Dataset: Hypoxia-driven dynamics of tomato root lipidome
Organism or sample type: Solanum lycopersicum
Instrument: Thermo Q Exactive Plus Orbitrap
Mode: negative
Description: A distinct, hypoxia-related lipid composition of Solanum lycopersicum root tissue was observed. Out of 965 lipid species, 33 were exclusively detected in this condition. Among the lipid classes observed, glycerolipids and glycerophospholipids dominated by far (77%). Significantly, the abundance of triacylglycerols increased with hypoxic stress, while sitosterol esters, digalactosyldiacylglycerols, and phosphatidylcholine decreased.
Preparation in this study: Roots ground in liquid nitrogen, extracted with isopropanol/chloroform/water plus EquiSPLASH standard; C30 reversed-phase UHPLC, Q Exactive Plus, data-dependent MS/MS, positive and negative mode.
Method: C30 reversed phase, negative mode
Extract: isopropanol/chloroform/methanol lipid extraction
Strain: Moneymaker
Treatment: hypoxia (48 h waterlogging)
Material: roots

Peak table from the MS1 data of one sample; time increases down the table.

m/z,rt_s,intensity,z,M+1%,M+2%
132.8666,56,4.1e5,-,-,-
203.0554,56,4.1e5,-,-,-
309.1194,56,3.6e5,-,-,-
372.8309,56,3.5e5,-,-,-
329.0878,56,3.3e5,-,-,-
259.0226,56,3.3e5,-,-,-
250.0566,56,2.7e5,-,-,-
319.0671,56,2.6e5,-,-,-
376.9039,56,2.6e5,-,-,-
273.0384,56,2.4e5,-,-,-
262.8591,56,2.4e5,-,-,-
242.0250,56,2.3e5,-,-,-
248.0926,56,2.2e5,-,-,-
161.0445,56,1.8e5,-,-,-
173.0446,56,1.5e5,-,-,-
127.0386,56,1.1e5,-,-,-
448.8507,57,5.6e5,-,-,-
298.8468,57,5.3e5,-,-,-
178.8969,57,5.2e5,-,-,-
255.0908,57,5.1e5,-,-,-
320.8287,57,5.0e5,-,-,-
321.1459,57,4.2e5,-,-,-
376.7907,57,3.8e5,-,-,-
189.0761,57,3.3e5,-,-,-
103.0386,57,2.8e5,-,-,-
382.8598,57,2.6e5,-,-,-
112.9895,57,2.6e5,-,-,-
378.7873,57,2.5e5,-,-,-
115.0022,57,2.5e5,-,-,-
187.0605,57,2.1e5,-,-,-
452.9230,59,5.6e5,-,-,-
276.8473,59,5.3e5,-,-,-
416.7997,59,5.1e5,-,-,-
203.0919,59,5.0e5,-,-,-
188.9245,59,4.7e5,-,-,-
127.0363,59,4.5e5,-,-,-
167.0340,59,4.3e5,-,-,-
406.8657,59,4.3e5,-,-,-
300.8709,59,4.2e5,-,-,-
234.9304,59,3.8e5,-,-,-
295.0671,59,3.8e5,-,-,-
358.1300,59,3.7e5,-,-,-
407.1562,59,3.6e5,-,-,-
412.8221,59,3.5e5,-,-,-
419.0643,59,3.5e5,-,-,-
201.0762,59,3.4e5,-,-,-
231.0871,59,3.4e5,-,-,-
379.1250,59,3.3e5,-,-,-
202.9028,59,3.2e5,-,-,-
400.9092,59,3.2e5,-,-,-
218.9130,59,3.0e5,-,-,-
374.8150,59,3.0e5,-,-,-
279.1350,59,2.8e5,-,-,-
352.8327,59,2.7e5,-,-,-
432.2319,59,2.5e5,-,-,-
625.2712,59,2.4e5,-,-,-
165.9459,59,2.3e5,-,-,-
403.2335,59,1.8e5,-,-,-
253.1080,59,1.7e5,-,-,-
275.1500,59,1.7e5,-,-,-
505.1298,59,1.5e5,-,-,-
301.1657,60,5.4e5,-,-,-
117.0544,60,5.4e5,-,-,-
320.2232,60,5.3e5,-,-,-
262.8692,60,5.2e5,-,-,-
179.0277,60,5.1e5,-,-,-
521.1244,60,5.0e5,-,-,-
225.1128,60,4.9e5,-,-,-
175.0966,60,4.8e5,-,-,-
265.1196,60,4.6e5,-,-,-
157.0107,60,4.6e5,-,-,-
240.8869,60,4.5e5,-,-,-
583.2603,60,4.5e5,-,-,-
245.1393,60,4.5e5,-,-,-
238.0719,60,4.5e5,-,-,-
257.1030,60,4.4e5,-,-,-
303.0531,60,4.4e5,-,-,-
227.0710,60,4.3e5,-,-,-
217.9084,60,4.2e5,-,-,-
215.0920,60,4.2e5,-,-,-
214.1444,60,4.2e5,-,-,-
360.8365,60,4.1e5,-,-,-
315.1454,60,4.0e5,-,-,-
117.0179,60,4.0e5,-,-,-
213.0764,60,3.9e5,-,-,-
229.1078,60,3.8e5,-,-,-
122.0234,60,3.7e5,-,-,-
209.0796,60,3.7e5,-,-,-
497.2240,60,3.6e5,-,-,-
273.1344,60,3.6e5,-,-,-
611.2554,60,3.5e5,-,-,-
239.0922,60,3.4e5,-,-,-
285.1709,60,3.4e5,-,-,-
241.1077,60,3.0e5,-,-,-
193.0499,60,2.9e5,-,-,-
116.0784,60,2.8e5,-,-,-
147.0440,60,2.8e5,-,-,-
273.0901,60,2.7e5,-,-,-
154.0134,60,2.6e5,-,-,-
259.1188,60,2.6e5,-,-,-
331.1046,60,2.5e5,-,-,-
311.0020,60,2.5e5,-,-,-
155.1066,60,2.5e5,-,-,-
345.2282,60,2.4e5,-,-,-
115.0387,60,2.4e5,-,-,-
257.0816,60,2.1e5,-,-,-
271.1180,60,2.0e5,-,-,-
192.0659,60,1.8e5,-,-,-
143.0702,62,5.2e5,-,-,-
388.2106,62,4.7e5,-,-,-
341.1969,62,4.6e5,-,-,-
569.2445,62,4.6e5,-,-,-
207.0657,62,4.6e5,-,-,-
305.0950,62,4.6e5,-,-,-
323.1865,62,4.4e5,-,-,-
112.9875,62,4.1e5,-,-,-
479.2129,62,3.9e5,-,-,-
125.0958,62,3.6e5,-,-,-
231.1598,62,3.5e5,-,-,-
160.9344,62,3.5e5,-,-,-
167.1068,62,3.4e5,-,-,-
102.0545,62,3.3e5,-,-,-
305.1182,62,3.0e5,-,-,-
343.2126,62,2.9e5,-,-,-
228.9841,62,2.8e5,-,-,-
195.9263,62,2.6e5,-,-,-
301.1293,62,2.6e5,-,-,-
196.9309,62,2.5e5,-,-,-
267.0875,62,2.3e5,-,-,-
321.1708,62,2.2e5,-,-,-
267.1238,62,2.2e5,-,-,-
217.1440,62,2.1e5,-,-,-
155.0702,62,2.1e5,-,-,-
255.0661,62,1.9e5,-,-,-
311.1502,62,1.7e5,-,-,-
289.0695,63,4.9e5,-,-,-
271.0281,63,4.0e5,-,-,-
261.9141,63,3.8e5,-,-,-
181.0861,63,3.4e5,-,-,-
225.0553,63,3.1e5,-,-,-
101.0593,63,3.0e5,-,-,-
397.2217,63,2.3e5,-,-,-
153.0910,63,2.3e5,-,-,-
273.1708,63,2.0e5,-,-,-
303.1450,63,2.0e5,-,-,-
197.1176,63,1.8e5,-,-,-
150.0008,65,5.2e5,-,-,-
199.1333,65,4.4e5,-,-,-
165.9780,65,4.4e5,-,-,-
185.1175,65,4.3e5,-,-,-
152.0342,65,3.9e5,-,-,-
199.8824,65,3.4e5,-,-,-
251.9036,65,2.7e5,-,-,-
260.9162,65,2.3e5,-,-,-
395.2071,65,2.2e5,-,-,-
197.1540,65,1.2e5,-,-,-
243.1600,67,5.5e5,-,-,-
349.2020,67,5.4e5,-,-,-
181.9732,67,5.3e5,-,-,-
701.3544,67,5.1e5,1,44,-
329.1330,67,3.5e5,-,-,-
347.1846,67,3.2e5,-,-,-
321.0071,67,2.9e5,-,-,-
174.0398,67,2.3e5,-,-,-
198.8845,67,2.1e5,-,-,-
166.0500,67,1.9e5,-,-,-
461.1793,67,1.6e5,-,-,-
164.0707,67,1.5e5,-,-,-
277.1445,67,1.5e5,-,-,-
299.1500,68,5.3e5,1,23,-
337.1272,68,4.1e5,-,-,-
333.1708,68,3.7e5,-,-,-
346.2026,68,3.7e5,-,-,-
421.2081,68,3.6e5,-,-,-
315.1814,68,3.3e5,-,-,-
152.0706,68,2.4e5,-,-,-
213.1490,68,1.9e5,-,-,-
128.0340,68,1.6e5,-,-,-
471.2230,68,1.5e5,-,-,-
445.1449,68,1.4e5,-,-,-
413.1427,68,1.3e5,-,-,-
340.2128,70,5.6e5,1,27,-
532.2679,70,4.7e5,-,-,-
391.1433,70,4.5e5,-,-,-
661.3590,70,3.6e5,-,-,-
435.2235,70,3.6e5,-,-,-
367.0853,70,2.9e5,-,-,-
268.1556,70,2.9e5,-,-,-
209.1540,70,2.6e5,-,-,-
331.1914,70,2.5e5,-,-,-
314.1610,70,2.2e5,-,-,-
343.1686,70,2.1e5,-,-,-
166.0625,70,2.1e5,-,-,-
307.1916,70,2.0e5,-,-,-
281.1757,70,1.9e5,-,-,-
351.2177,70,1.7e5,-,-,-
283.1916,70,1.7e5,-,-,-
339.2176,70,1.6e5,-,-,-
318.1922,70,1.6e5,-,-,-
323.2228,70,1.4e5,-,-,-
